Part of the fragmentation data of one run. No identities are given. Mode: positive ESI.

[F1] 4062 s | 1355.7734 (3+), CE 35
570.5585 124
952.8801 43
1154.8004 254
1183.4080 256
1192.4993 112
1198.1527 710
1218.7881 57
1231.8425 72
1247.3507 501
1248.7551 42
1290.8756 60
1297.1118 102
1303.0548 91
1303.7852 98
1335.2668 58
1338.6963 48
1403.8644 159
1438.9430 57
1460.5723 153
1534.0261 95
1536.7251 46
1554.7676 65
1648.0636 180
1683.1217 46
1740.0775 54
1796.6326 999
1797.3658 172
1847.4816 69

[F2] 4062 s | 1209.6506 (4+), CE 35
711.6937 713
854.4385 107
876.7720 232
943.5251 343
961.6635 272
1047.6790 871
1153.7830 190
1173.6003 178
1190.5524 390
1192.7312 999
1200.0017 237

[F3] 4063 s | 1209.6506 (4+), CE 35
522.0623 249
586.0432 133
848.6875 75
893.4648 504
903.9547 269
909.6987 313
981.9017 203
1040.7363 126
1047.5269 597
1149.1355 320
1156.4042 240
1163.2791 529
1187.0269 137
1202.7598 542
1218.9701 195
1256.7986 490
1394.1212 269
1397.8995 335
1411.9694 148
1445.5970 833
1471.0834 499
1476.2811 999
1507.9689 106
1563.9220 160
1601.4818 288
1739.1271 210

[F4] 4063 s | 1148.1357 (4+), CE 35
622.4211 157
770.3547 279
779.6805 55
826.1699 111
826.8551 81
855.6666 170
876.6178 247
899.4656 100
912.1783 284
926.5413 281
952.4084 61
959.4652 107
961.4669 134
967.8773 74
986.5524 163
1080.4949 97
1087.6272 98
1125.9326 145
1130.5312 88
1137.1436 135
1158.5613 69
1334.2716 999
1370.3500 225
1419.6337 496
1469.0352 139
1503.5493 54
1525.5992 186
1673.3344 284

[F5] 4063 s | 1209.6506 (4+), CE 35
513.1063 169
679.3418 551
1016.0759 999
1045.6599 704
1087.8630 280
1098.3531 921
1110.0703 239
1137.8811 370
1165.0142 127
1174.2531 294
1191.4215 618
1454.5819 832
1765.0748 446

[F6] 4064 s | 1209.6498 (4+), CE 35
419.1218 143
680.1556 102
765.9960 153
767.4515 172
808.8481 367
826.5372 264
828.4814 421
866.3092 117
885.1310 100
908.5642 310
925.5383 194
930.1951 116
950.6066 460
1047.8511 543
1049.8033 333
1062.5952 121
1063.4202 402
1125.5162 664
1137.3828 199
1165.2178 999
1178.4761 424
1186.2374 93
1284.2035 387
1451.5775 365
1566.9408 177
1573.7896 144
1610.3953 85
1756.5023 306

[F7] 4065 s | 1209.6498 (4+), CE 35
496.1349 98
504.3654 251
773.5629 526
849.4971 186
866.9049 585
950.8822 254
963.5350 224
1021.5895 135
1037.6085 186
1047.8506 82
1075.4915 234
1132.9517 344
1158.1597 192
1163.7678 255
1175.2661 87
1189.5508 369
1194.2981 200
1211.3000 508
1261.2974 686
1355.7709 482
1399.3461 269
1448.5376 284
1465.2404 332
1476.3896 999
1738.5813 460
1766.1368 206
1844.6442 316
1865.1476 242

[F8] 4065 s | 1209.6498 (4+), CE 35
593.4745 301
640.4470 206
675.2402 394
884.4052 690
885.0830 184
885.7313 486
973.3875 160
978.0887 161
991.3879 332
993.2875 534
1040.5956 210
1131.5964 232
1147.6166 288
1164.1725 251
1190.8114 999
1765.1537 883

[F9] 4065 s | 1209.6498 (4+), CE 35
425.1271 411
539.1682 189
540.5389 484
582.5811 531
587.8884 287
808.2415 604
811.2689 201
893.5861 712
1029.7859 237
1036.3453 395
1089.1138 267
1150.4355 287
1160.7642 457
1165.7367 591
1173.6406 241
1176.1527 425
1177.5267 456
1191.5256 364
1226.8813 236
1307.3198 196
1356.1332 999
1422.7236 199
1459.9099 519
1578.2280 185
1602.0355 244
1610.4550 553
1765.6034 556
1792.0074 510

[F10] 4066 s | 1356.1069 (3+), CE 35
570.5515 68
1183.4410 70
1184.1189 39
1198.4592 814
1219.1429 83
1219.8179 35
1231.5642 81
1232.2548 192
1247.7102 440
1297.5710 63
1303.1295 61
1304.1753 154
1338.2661 47
1339.2917 33
1404.2321 72
1404.9211 37
1460.7800 119
1487.2025 27
1534.3121 77
1591.2867 88
1592.0614 68
1648.0298 96
1648.8771 218
1748.3840 69
1788.3434 63
1796.9758 999
1797.7003 460
1848.0383 78

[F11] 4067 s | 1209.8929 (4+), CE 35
614.6362 413
713.7557 172
863.9215 912
978.2206 252
1017.8245 239
1047.5271 426
1161.4956 77
1173.8301 248
1191.7230 188
1197.7191 125
1265.2866 102
1307.0245 214
1516.9066 105
1657.9348 999
1843.3932 617

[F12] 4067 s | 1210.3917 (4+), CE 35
753.4561 796
825.5930 232
945.5232 332
960.4387 373
995.6641 285
1025.7051 219
1026.6938 315
1083.4272 365
1094.1572 240
1127.5662 489
1137.7120 209
1169.8817 392
1191.3326 264
1192.3440 999
1261.7603 579
1284.8757 233
1331.6785 248
1358.6622 334
1476.0392 599
1476.7682 641
1517.2833 200
1532.0369 238
1602.2010 209
1658.5553 530
1679.8655 300
1756.1135 558
1766.0717 263
1767.0350 253

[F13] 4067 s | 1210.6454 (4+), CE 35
499.3327 261
557.5894 314
579.7546 466
701.3705 196
720.4786 368
775.7825 264
800.7816 479
801.4869 676
914.5065 172
950.3204 312
1033.2903 462
1036.4680 227
1038.6536 350
1078.3696 473
1152.5466 323
1165.1356 379
1213.4980 156
1332.1497 354
1344.1931 327
1366.3595 264
1451.7957 539
1467.3182 637
1476.3634 999
1485.4272 150
1552.3591 482
1602.2198 145
1627.0153 429
1679.1550 221

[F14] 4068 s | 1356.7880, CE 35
474.3045 24
570.5299 107
1033.6223 18
1126.2902 22
1146.5713 28
1154.7997 61
1183.5167 91
1189.6469 36
1190.7578 25
1192.5226 49
1198.4971 999
1199.6787 30
1218.7170 48
1219.7196 62
1224.3649 25
1232.1158 327
1247.5864 505
1248.3972 90
1249.2217 18
1263.6533 52
1269.8090 31
1297.1810 28
1297.9442 20
1304.0319 129
1304.7954 53
1335.4604 31
1338.0392 39
1338.7031 33

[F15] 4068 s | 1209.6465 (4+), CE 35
503.5432 623
753.6149 150
817.0848 289
836.8975 395
847.7352 326
848.4113 237
867.7173 757
963.4226 254
1031.7314 741
1047.0422 422
1047.8116 274
1054.0890 541
1087.6056 188
1099.9481 658
1165.7560 351
1174.1108 217
1190.8821 999
1193.0801 389
1395.7158 338

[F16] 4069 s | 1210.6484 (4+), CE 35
543.9806 333
658.3505 161
771.3889 120
774.2546 168
889.0881 225
1076.6475 185
1123.7356 126
1156.5208 738
1192.2303 119
1227.1456 170
1245.9438 126
1255.8020 229
1261.5793 816
1355.8260 155
1356.6179 225
1374.9523 106
1387.6691 418
1393.9351 102
1432.1239 200
1451.8397 178
1452.6327 101
1460.9285 114
1470.1530 329
1471.0580 200
1476.7462 999
1569.6719 104
1617.1324 148
1827.1346 155

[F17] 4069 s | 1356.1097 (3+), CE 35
570.5820 64
1155.1168 42
1183.6355 85
1192.3770 43
1198.4321 757
1219.1030 99
1231.5969 55
1232.2437 199
1247.3094 147
1247.9364 369
1297.7437 62
1303.2085 82
1304.1537 133
1304.9414 67
1338.2114 63
1403.9794 109
1404.8499 78
1460.7977 123
1461.5392 39
1534.7145 47
1591.3463 64
1648.7721 229
1748.4011 51
1788.6272 78
1796.6923 372
1797.5017 999
1847.5424 77
1848.3387 50

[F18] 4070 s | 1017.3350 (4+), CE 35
737.3655 76
765.9529 150
769.5482 127
777.9554 200
815.4761 85
850.8921 171
870.4658 97
878.8636 729
879.6702 154
914.5537 338
949.8877 82
957.8502 137
970.9087 612
978.5111 88
998.5043 190
999.6108 91
1000.6097 78
1063.9584 550
1064.7751 75
1077.0835 99
1120.4741 224
1154.7230 240
1155.9656 999
1183.6553 293
1219.1682 96
1247.6460 363
1268.9196 148
1297.0924 89

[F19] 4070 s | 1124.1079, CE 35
369.2566 75
399.3327 191
484.0214 244
519.2014 125
551.6323 136
587.2833 77
670.5629 125
676.8146 275
729.2520 199
736.9604 180
779.4307 270
868.7168 117
961.4813 325
966.8628 53
989.7395 153
991.5562 604
992.2354 76
1030.9214 98
1059.5466 527
1069.3574 171
1086.1276 101
1091.6389 176
1104.4402 199
1105.3679 999

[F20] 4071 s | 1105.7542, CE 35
406.0551 120
408.2905 201
514.7053 293
556.3748 191
572.7047 276
576.1764 108
688.0474 194
732.3738 107
733.4454 433
752.5316 125
757.3282 186
780.8071 355
814.1389 171
857.9645 154
859.5261 82
890.5118 191
895.6791 233
940.3510 76
943.5327 206
947.3661 300
986.5471 999
1031.9255 266
1055.4899 575
1058.8124 212
1071.5974 167
1079.9182 152
1087.5972 201
1088.4097 139

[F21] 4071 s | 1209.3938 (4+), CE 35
522.6219 168
842.5065 255
907.0682 145
950.5637 204
959.0447 199
1036.6240 190
1037.6804 139
1043.3342 140
1055.1016 203
1094.8252 152
1108.6350 175
1130.5266 190
1155.3699 226
1174.2429 265
1192.7996 437
1246.9471 135
1261.8149 734
1307.6541 265
1358.3365 338
1393.6699 400
1427.4241 274
1428.2524 146
1463.1899 137
1476.6793 999
1534.0560 137
1552.4868 186
1677.6151 152
1757.5114 243

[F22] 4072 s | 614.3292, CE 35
237.1727 134
255.0534 202
331.0640 306
404.1550 143
433.3964 121
448.9382 114
457.5184 122
466.4146 129
471.0908 112
530.5599 128
532.2337 126
533.5133 320
534.2744 142
539.5619 231
541.1074 115
542.4123 206
553.1395 141
555.6176 226
568.3017 133
569.4401 114
576.0001 248
577.7161 157
581.2299 166
582.2638 210
584.3312 172
595.4152 565
596.4095 999
604.8077 245

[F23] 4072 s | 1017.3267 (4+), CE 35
438.3468 75
765.5408 596
766.4387 192
815.3522 84
850.9341 173
878.8671 611
879.6488 194
899.6355 87
908.0735 130
914.2394 259
916.5778 84
957.6144 108
970.7175 308
971.4246 461
998.5645 191
1063.5564 293
1064.2445 136
1077.3379 153
1120.2391 524
1126.7209 143
1154.7573 201
1155.9038 999
1156.8767 94
1183.3689 235
1247.3147 236
1269.0286 356
1269.8145 164
1653.0309 90

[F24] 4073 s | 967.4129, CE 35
271.9411 184
276.8481 112
384.4557 188
521.1487 169
544.5353 144
560.3226 129
577.4471 148
588.1680 226
626.6832 115
650.8300 135
786.3167 259
787.2652 141
804.4333 999
805.7650 665
807.8473 135
883.2905 308
892.8459 270
903.2861 362
912.3643 359
920.9811 111
922.5093 304
931.8588 276
940.2212 381
944.2935 198
948.0710 262
948.7109 168
949.5815 748
953.2466 240

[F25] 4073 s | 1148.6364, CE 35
549.8252 170
670.2194 174
686.6317 246
704.9684 175
713.6628 492
761.4547 197
770.6051 325
791.5796 271
798.7360 180
819.7443 168
824.2145 207
827.1030 205
828.4166 217
848.4479 273
867.6299 368
876.6984 623
885.2084 245
903.2546 320
905.4659 197
913.3124 138
926.0056 999
961.5801 406
962.2670 405
963.5421 212
994.6820 171
1007.3126 151
1022.5968 142
1121.9263 246

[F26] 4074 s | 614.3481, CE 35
246.9876 187
251.2075 168
295.3571 157
311.1707 145
363.2863 359
391.4040 160
416.2862 147
450.3558 157
471.3783 207
479.2688 208
489.4048 192
506.8625 166
507.5286 135
512.6747 219
533.4657 503
536.9539 142
547.1564 185
547.9876 172
554.3116 390
555.5776 377
561.0734 248
565.7206 188
568.5159 346
569.4460 409
582.1531 140
595.6251 854
596.4439 999
597.3279 509

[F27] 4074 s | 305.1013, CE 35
203.0017 999
287.1799 22

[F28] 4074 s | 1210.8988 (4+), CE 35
753.3047 263
777.4054 274
950.0149 340
1031.6208 366
1050.6079 315
1052.9109 368
1164.4193 562
1192.7183 246
1250.8945 320
1291.8931 646
1327.0206 270
1328.1274 330
1356.3141 712
1362.9889 246
1394.2281 236
1421.9916 308
1452.2533 327
1460.4465 291
1461.4159 352
1471.1759 686
1471.8082 420
1476.6512 999
1481.4824 243
1519.1322 320
1592.4595 262
1688.3802 259
1757.0719 405
1766.1501 252

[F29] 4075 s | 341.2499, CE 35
109.0897 26
121.0680 26
135.0643 45
147.1161 18
161.0796 22
163.0798 13
173.1477 10
187.1405 15
217.2076 12
231.1703 11
232.8203 15
245.1136 14
294.9203 10
299.3111 17
300.1897 15
305.3499 41
313.3210 20
323.2475 999

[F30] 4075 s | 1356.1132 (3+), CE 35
570.5849 66
1155.2805 60
1183.9287 122
1192.8148 91
1198.0325 64
1198.6941 977
1199.9434 58
1219.2372 132
1220.0476 59
1232.3922 325
1247.2590 130
1248.0361 503
1303.6836 111
1304.5752 131
1338.1494 81
1404.2524 83
1404.8975 120
1460.8981 105
1534.6991 89
1591.5659 81
1648.4684 154
1649.0813 159
1748.7863 58
1788.7795 75
1797.1033 691
1797.8080 999
1847.7039 63
1848.4486 88

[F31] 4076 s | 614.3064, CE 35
315.0296 122
325.1710 172
362.0534 106
381.1084 122
398.0936 220
399.4191 94
420.3082 93
428.2244 91
432.0079 96
456.1327 86
469.7600 83
475.4576 84
480.3154 87
485.2006 93
511.6759 137
512.3930 99
526.2382 113
533.5476 91
534.9433 89
537.5038 97
542.2041 83
553.5812 144
570.3054 132
573.0599 103
578.5216 285
595.6987 999
596.4289 304
605.0546 150

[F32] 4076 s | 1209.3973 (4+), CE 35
461.1136 143
687.7065 596
700.4348 155
720.7216 206
840.6307 241
858.6766 269
865.7174 573
930.4131 846
955.6046 563
979.8337 261
1035.0981 999
1046.5269 136
1051.0291 478
1154.4224 249
1165.6965 124
1172.3612 561
1190.1670 747
1191.1129 408
1228.4675 292
1306.9924 321
1449.1659 408
1589.1150 148

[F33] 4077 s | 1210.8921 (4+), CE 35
557.5111 42
756.9990 43
799.5503 70
1002.6705 41
1036.8301 133
1081.2290 66
1096.3059 53
1156.0243 54
1183.5929 60
1255.8928 63
1261.7478 408
1292.1780 47
1342.1157 54
1350.5680 56
1359.3446 81
1360.9630 60
1393.8839 159
1411.5028 47
1419.6266 70
1423.4413 112
1427.2795 138
1428.1302 61
1443.5641 80
1461.3881 52
1470.8591 438
1474.3829 43
1476.7202 999
1568.3888 59

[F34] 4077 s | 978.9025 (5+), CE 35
751.9987 716
753.0758 160
770.1547 141
808.8682 171
830.7884 431
860.9705 232
885.6252 195
893.7622 379
940.1656 277
942.4125 134
945.4907 180
959.2068 306
960.1746 181
1030.3448 147
1080.1370 258
1116.6333 337
1120.5154 225
1156.5472 916
1191.9293 278
1192.7864 153
1319.4524 200
1320.4677 999
1321.4252 427
1394.1229 312
1394.9131 252
1464.1399 131
1487.0065 509
1487.7050 309

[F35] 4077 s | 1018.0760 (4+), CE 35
765.6710 308
778.1436 300
815.4784 150
822.4589 120
842.7001 117
851.3378 297
878.6775 771
879.4022 398
880.3929 114
908.3972 216
914.2694 189
971.0144 663
998.3025 172
999.5742 130
1055.0383 145
1063.4585 423
1064.3213 385
1077.0690 136
1120.4854 420
1155.1694 366
1156.0171 999
1183.1593 456
1183.8192 282
1212.0127 114
1247.5483 512
1248.3894 199
1261.8176 148
1269.1416 291

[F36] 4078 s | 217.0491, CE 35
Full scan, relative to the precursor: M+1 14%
114.9940 20
117.0616 29
131.0414 11
145.0786 19
158.0498 29
161.0558 73
173.0164 188
184.9734 370
189.0051 264
201.1055 17
202.0187 999
203.1115 29

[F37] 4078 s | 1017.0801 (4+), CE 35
640.5968 146
692.8917 156
736.7457 344
765.6523 275
836.6230 338
842.0587 151
851.5704 195
871.5885 156
878.6238 999
879.5189 340
884.4036 147
889.3356 175
910.5458 213
914.1975 531
969.5872 156
970.7260 761
989.0701 182
999.6151 465
1063.5593 815
1064.1797 153
1086.0197 185
1120.2502 232
1127.0134 159
1155.7269 551
1183.4290 358
1247.5718 410
1268.6392 301
1296.9069 155

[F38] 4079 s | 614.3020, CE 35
201.1397 113
357.0103 149
381.1892 246
410.0802 110
437.4020 141
439.2083 162
455.8759 115
460.6714 205
465.5433 115
514.8816 329
523.9956 286
528.8052 169
533.4526 118
534.2489 161
540.3723 124
545.9578 186
563.3798 113
567.8264 120
570.4238 116
577.5516 129
582.1280 539
583.5359 182
585.0838 135
586.2820 197
591.7270 141
594.2562 136
595.4080 899
596.4902 999

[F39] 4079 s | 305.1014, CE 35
203.0141 999
286.1728 10
287.1995 25

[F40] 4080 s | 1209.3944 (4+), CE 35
853.3062 42
886.7563 38
958.1440 43
1037.0942 111
1054.6201 50
1066.9827 45
1105.3269 44
1229.8643 57
1256.5094 48
1261.8685 218
1262.6072 44
1265.4358 38
1291.6063 55
1294.3018 70
1313.6608 57
1355.6937 88
1388.1775 99
1389.5992 50
1393.9974 322
1396.5155 57
1400.7196 47
1427.7606 164
1437.8987 49
1451.9812 41
1458.6941 41
1470.8297 449
1476.7507 999
1765.9886 45

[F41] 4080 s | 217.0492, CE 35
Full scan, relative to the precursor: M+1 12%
114.9974 16
116.9897 15
144.9875 12
158.0647 14
161.1410 69
173.0249 149
185.0396 349
189.0035 222
201.9625 999
203.0246 13

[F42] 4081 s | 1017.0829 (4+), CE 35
643.7909 213
765.5792 330
855.5469 149
860.5383 157
870.2400 182
878.2886 278
879.1505 469
880.0123 175
914.2693 605
918.8738 165
937.6796 319
970.6362 999
988.5195 167
990.2234 326
998.2654 439
999.1865 577
1018.6980 185
1027.5070 286
1063.6166 219
1120.4879 258
1147.2534 178
1154.8235 493
1155.7998 750
1183.7960 324
1268.4744 373
1284.7068 357
1332.8264 158
1837.5758 289

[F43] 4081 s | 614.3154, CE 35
327.1974 126
423.6811 126
449.2794 169
489.8694 135
496.3818 197
505.8217 122
513.3041 176
526.6570 132
533.3065 114
542.4631 146
555.2816 168
556.3306 154
567.6962 214
570.2787 152
571.2153 135
577.3427 428
581.7495 131
582.6922 192
583.7621 128
590.3877 275
591.0782 189
595.3653 758
596.2558 999
597.2997 573
598.4966 158
600.8517 153
603.9540 287
604.9146 137

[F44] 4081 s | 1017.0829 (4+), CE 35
308.3207 104
351.5221 124
384.4136 145
394.0966 89
418.0506 80
478.9726 253
492.3877 111
514.4977 110
654.2782 176
725.5079 122
749.5039 171
834.2983 293
836.3394 104
854.6195 209
855.2471 160
867.2220 115
869.1306 94
883.2230 156
893.3156 104
918.0247 140
935.5082 103
942.4105 229
973.5234 81
985.5763 104
998.2841 999
1004.1606 116
1005.4766 264
1007.7330 90

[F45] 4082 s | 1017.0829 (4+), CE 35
308.3554 452
438.7265 142
474.1157 108
725.3659 140
749.5565 212
751.2072 176
773.9740 141
778.2388 123
823.3073 136
827.0443 123
854.5862 457
883.8098 314
887.5186 260
916.2776 109
930.9823 136
941.5865 124
954.3320 193
957.4562 253
970.5726 184
972.6388 130
980.5803 119
981.8014 223
983.4373 175
998.4683 999
999.5123 535
1155.8199 187
1384.7522 262
1653.2405 128

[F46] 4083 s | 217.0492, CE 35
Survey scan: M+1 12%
114.9799 10
117.0430 13
144.9103 14
158.0018 14
161.0500 55
172.9758 162
184.9951 340
189.0313 194
201.9867 999

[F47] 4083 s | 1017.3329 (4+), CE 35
384.0087 150
529.4960 256
609.3422 123
625.4482 113
657.2008 164
704.7425 193
707.5684 121
726.5753 135
747.3109 232
806.2072 224
834.4915 171
836.8578 124
854.5481 253
859.5253 109
887.6525 559
893.0939 237
915.4518 192
935.2063 411
941.6145 272
944.7932 135
957.6553 394
966.8704 133
971.9075 220
980.3269 703
981.4678 161
998.4927 999
1000.9774 190
1035.7535 165

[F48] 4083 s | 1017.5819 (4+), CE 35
315.0771 136
721.5496 175
725.5854 141
765.6238 274
822.2944 169
876.4886 136
878.7621 192
899.6106 187
913.3550 199
914.2803 300
967.3411 168
970.8364 999
987.5406 131
997.9697 149
998.6990 257
999.5381 640
1063.4570 337
1111.3090 192
1120.3169 672
1126.5675 239
1156.0449 211
1183.3506 236
1212.6351 377
1219.0103 203
1247.1848 197
1248.0100 136
1269.0879 390
1394.3260 268

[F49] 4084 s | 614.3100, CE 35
277.2402 95
335.3724 105
397.3027 101
398.3597 114
413.2177 323
418.7479 135
429.1691 148
441.3112 102
457.3151 98
465.4540 112
480.0710 235
509.8106 107
519.3846 171
525.5728 102
533.4765 262
539.9158 181
551.4336 185
552.2533 180
554.9737 93
563.4533 126
568.1346 208
570.3869 95
572.0145 203
573.3172 215
595.5640 999
596.5524 342
605.2490 106
606.2583 164

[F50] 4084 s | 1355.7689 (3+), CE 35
570.5491 30
1154.9771 34
1183.4557 103
1192.5969 49
1198.2894 579
1199.0944 47
1218.6660 45
1219.3196 37
1232.0135 214
1247.5160 316
1269.8938 33
1303.2219 26
1304.1882 80
1338.3448 31
1339.4050 30
1404.1488 97
1460.8229 75
1534.2167 54
1573.2748 25
1591.4010 66
1648.2072 188
1705.0519 32
1748.5715 71
1788.1115 36
1796.2855 30
1797.0023 999
1798.0774 44
1847.3153 120

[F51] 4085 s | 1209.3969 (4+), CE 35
505.0194 421
583.0554 251
604.4042 892
691.6796 125
724.3889 463
742.1898 178
783.7718 283
866.3591 222
880.3348 529
882.3024 181
884.6967 461
900.6228 691
901.6553 308
926.7135 305
1009.8041 475
1046.6857 199
1052.7352 384
1079.1429 91
1092.6426 559
1165.7496 398
1191.4824 832
1228.0350 225
1551.0466 999
1629.5820 143

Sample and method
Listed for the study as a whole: Petroselinum crispum, blank sample
Instrument: LTQ-FT (Thermo Fisher Scientific)
Run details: tissue: shoot; cultivar: Paramount; organism: Petroselinum crispum
Dataset: LC-MS analysis of parsley
